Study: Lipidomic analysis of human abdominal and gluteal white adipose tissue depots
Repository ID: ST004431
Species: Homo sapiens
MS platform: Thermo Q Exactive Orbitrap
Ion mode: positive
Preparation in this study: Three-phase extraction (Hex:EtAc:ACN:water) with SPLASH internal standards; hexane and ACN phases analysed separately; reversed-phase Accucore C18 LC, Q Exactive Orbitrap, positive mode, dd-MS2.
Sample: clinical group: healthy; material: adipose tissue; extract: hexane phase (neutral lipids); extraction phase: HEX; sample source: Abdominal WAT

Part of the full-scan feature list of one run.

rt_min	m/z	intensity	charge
15.16	905.763	1.3e5	-
15.16	787.641	9.3e4	-
15.16	385.235	6.8e4	-
15.16	429.123	6.2e4	-
15.16	548.829	6.0e4	-
15.21	648.630	5.0e5	1
15.21	878.744	1.6e5	1
15.21	782.687	1.1e5	-
15.21	651.336	9.5e4	-
15.21	469.394	8.4e4	-
15.25	729.545	1.4e6	1
15.25	755.560	6.0e5	1
15.25	311.222	6.2e4	-
15.30	765.601	1.0e6	1
15.30	781.576	2.2e5	-
15.30	930.776	2.1e5	1
15.30	369.888	1.7e5	-
15.30	454.293	1.1e5	-
15.30	852.728	9.8e4	1
15.30	259.916	6.0e4	-
15.34	789.681	8.8e4	-
15.34	424.203	8.2e4	-
15.34	271.227	8.1e4	-
15.34	378.901	8.0e4	-
15.34	935.736	8.0e4	-
15.34	299.259	7.2e4	-
15.34	453.166	6.7e4	-
15.39	794.688	3.0e5	1
15.39	799.642	2.8e5	1
15.39	409.332	2.7e5	-
15.39	537.572	2.2e5	-
15.39	904.761	2.1e5	-
15.39	383.316	1.7e5	-
15.39	577.521	1.3e5	-
15.39	754.656	1.1e5	-
15.39	778.657	1.0e5	-
15.39	261.093	7.3e4	-
15.39	363.253	6.1e4	-
15.43	786.661	1.6e6	1
15.43	791.617	1.0e6	1
15.43	807.591	2.5e5	1
15.43	939.761	1.6e5	-
15.43	934.808	1.3e5	1
15.43	412.854	1.1e5	-
15.43	456.141	7.1e4	-
15.43	804.671	6.4e4	-
15.47	768.671	1.7e5	1
15.47	773.626	1.6e5	-
15.47	446.888	8.8e4	-
15.47	401.218	6.8e4	-
15.52	414.270	1.1e6	-
15.52	670.599	5.4e5	1
15.52	675.554	4.0e5	1
15.52	302.145	1.8e5	-
15.52	836.678	1.5e5	-
15.52	911.731	1.0e5	-
15.52	841.635	9.9e4	-
15.52	427.847	9.5e4	-
15.56	661.539	1.6e6	1
15.56	886.750	7.9e5	1
15.56	891.705	6.7e5	1
15.56	677.513	2.9e5	-
15.56	782.581	2.5e5	-
15.56	469.330	1.5e5	-
15.56	907.679	1.1e5	-
15.56	909.794	9.8e4	-
15.56	261.111	9.0e4	-
15.61	648.630	1.3e6	1
15.61	784.645	4.4e5	1
15.61	671.614	4.0e5	-
15.61	789.601	3.4e5	1
15.61	630.620	2.2e5	-
15.61	425.215	2.1e5	-
15.61	394.302	1.5e5	-
15.61	805.576	8.2e4	-
15.61	687.203	6.1e4	-
15.65	622.614	9.2e5	1
15.65	644.596	7.2e5	1
15.65	269.227	3.3e5	-
15.65	604.603	1.8e5	-
15.65	822.720	8.4e4	-
15.70	548.829	6.6e4	-
15.74	812.677	9.4e5	-
15.74	722.630	8.9e5	1
15.74	817.633	5.8e5	1
15.74	727.586	5.5e5	1
15.74	833.607	1.7e5	1
15.74	743.560	1.2e5	-
15.74	480.841	6.9e4	-
15.74	431.918	6.4e4	-
15.79	301.141	9.3e5	-
15.79	536.439	5.5e5	1
15.79	415.273	1.6e5	-
15.79	902.783	8.8e4	-
15.79	588.553	6.6e4	-
15.79	266.173	5.9e4	-
15.83	447.905	3.8e5	-
15.83	810.662	2.5e5	-
15.83	299.110	2.3e5	-
15.83	815.618	1.9e5	-
